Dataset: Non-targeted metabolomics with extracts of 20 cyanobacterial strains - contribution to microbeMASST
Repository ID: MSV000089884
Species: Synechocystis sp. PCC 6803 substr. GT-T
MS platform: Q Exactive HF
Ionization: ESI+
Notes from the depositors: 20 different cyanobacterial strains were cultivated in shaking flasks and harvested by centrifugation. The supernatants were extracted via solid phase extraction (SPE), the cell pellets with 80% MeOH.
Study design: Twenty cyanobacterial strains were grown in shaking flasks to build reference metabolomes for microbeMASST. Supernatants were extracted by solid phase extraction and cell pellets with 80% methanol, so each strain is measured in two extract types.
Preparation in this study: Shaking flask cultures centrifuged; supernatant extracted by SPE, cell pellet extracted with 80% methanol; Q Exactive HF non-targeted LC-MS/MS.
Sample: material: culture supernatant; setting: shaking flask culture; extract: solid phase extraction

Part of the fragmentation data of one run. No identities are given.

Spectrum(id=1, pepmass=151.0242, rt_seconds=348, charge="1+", moz=[79.0549,81.0704,93.0379,93.0709,95.0499,95.0859,105.0703,107.0863,109.0653,109.1018,123.0809,123.1172,128.0202,133.1019,151.0242], abundance=[31,65,23,39,38,87,53,31,91,37,88,37,43,43,100])

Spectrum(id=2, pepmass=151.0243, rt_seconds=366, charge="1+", moz=[81.0337,81.0702,85.9673,91.0544,93.0703,95.0498,95.0859,105.0702,107.0854,109.0649,109.1017,123.0808,123.1165,128.0192,133.1012,151.0240], abundance=[19,64,19,27,67,35,49,52,55,35,58,49,46,37,40,100])

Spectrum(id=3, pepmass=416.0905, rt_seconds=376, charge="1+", moz=[74.0971,86.9570,123.8525,188.8309,235.2427,312.0344,330.0372,332.0582,344.8055,358.0389,375.0658,376.0478,393.0740], abundance=[10,5,6,5,6,7,6,29,6,13,25,100,13])

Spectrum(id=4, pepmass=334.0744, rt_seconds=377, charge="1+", moz=[61.0766,105.0505,139.0399,166.0332,168.0485,194.0272,218.0627,220.0173,232.0784,260.0735,288.0684,306.0793,316.0644,334.0741], abundance=[2,3,6,7,4,14,15,4,19,54,100,8,7,55])

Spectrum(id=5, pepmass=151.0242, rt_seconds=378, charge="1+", moz=[79.0542,81.0702,93.0702,95.0494,95.0858,105.0698,107.0859,109.0652,109.1014,123.0802,128.0189,138.9382,151.0239], abundance=[32,74,51,48,49,73,40,100,64,37,36,33,92])

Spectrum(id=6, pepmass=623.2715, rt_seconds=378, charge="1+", moz=[79.9345,224.1885,229.1335,257.1282,285.1218,303.1337,454.0710], abundance=[5,9,12,100,10,46,7])

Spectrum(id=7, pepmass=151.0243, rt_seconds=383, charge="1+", moz=[57.0070,81.0704,93.0705,95.0497,95.0859,105.0704,107.0858,109.0648,109.1014,117.9665,123.0805,123.1166,128.0196,133.1021,151.0241], abundance=[19,62,25,42,48,41,50,65,26,34,64,52,30,47,100])

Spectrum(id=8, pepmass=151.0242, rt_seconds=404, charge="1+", moz=[57.8983,67.0548,69.0339,79.0549,81.0704,90.9559,93.0702,95.0859,105.0704,107.0863,109.0650,109.1014,123.0807,123.1170,128.0201,133.0647,133.1013,151.0242], abundance=[26,52,47,35,70,32,68,87,77,64,100,50,69,43,45,32,56,76])

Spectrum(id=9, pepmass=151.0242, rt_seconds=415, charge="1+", moz=[67.0549,81.0705,91.0547,93.0703,95.0499,95.0860,105.0704,107.0857,109.0652,109.1016,123.0807,123.1172,133.1016,151.0242], abundance=[29,79,31,100,37,50,38,71,79,41,45,31,40,53])

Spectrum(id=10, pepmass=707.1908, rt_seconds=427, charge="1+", moz=[215.9242,303.3367,510.4434,589.1643,648.1762,707.1901], abundance=[4,9,4,15,28,100])

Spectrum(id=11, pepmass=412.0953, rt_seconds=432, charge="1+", moz=[74.0970,300.0680,301.0618,303.0410,303.3305,313.0638,317.0588,325.0634,327.0798,329.0580,341.0575,343.0280,343.0739,353.0576,359.0692,361.0841,371.0684,389.0786], abundance=[6,5,12,6,8,8,6,19,6,52,8,5,100,10,7,5,12,18])

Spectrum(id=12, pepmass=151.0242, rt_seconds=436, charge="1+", moz=[67.0549,81.0705,93.0704,95.0494,95.0861,100.0247,105.0703,107.0863,109.0653,109.1013,123.0801,123.1168,128.0195,133.1014,136.0042,146.0303,151.0246], abundance=[45,100,91,49,90,39,38,30,65,59,64,41,80,53,28,39,81])
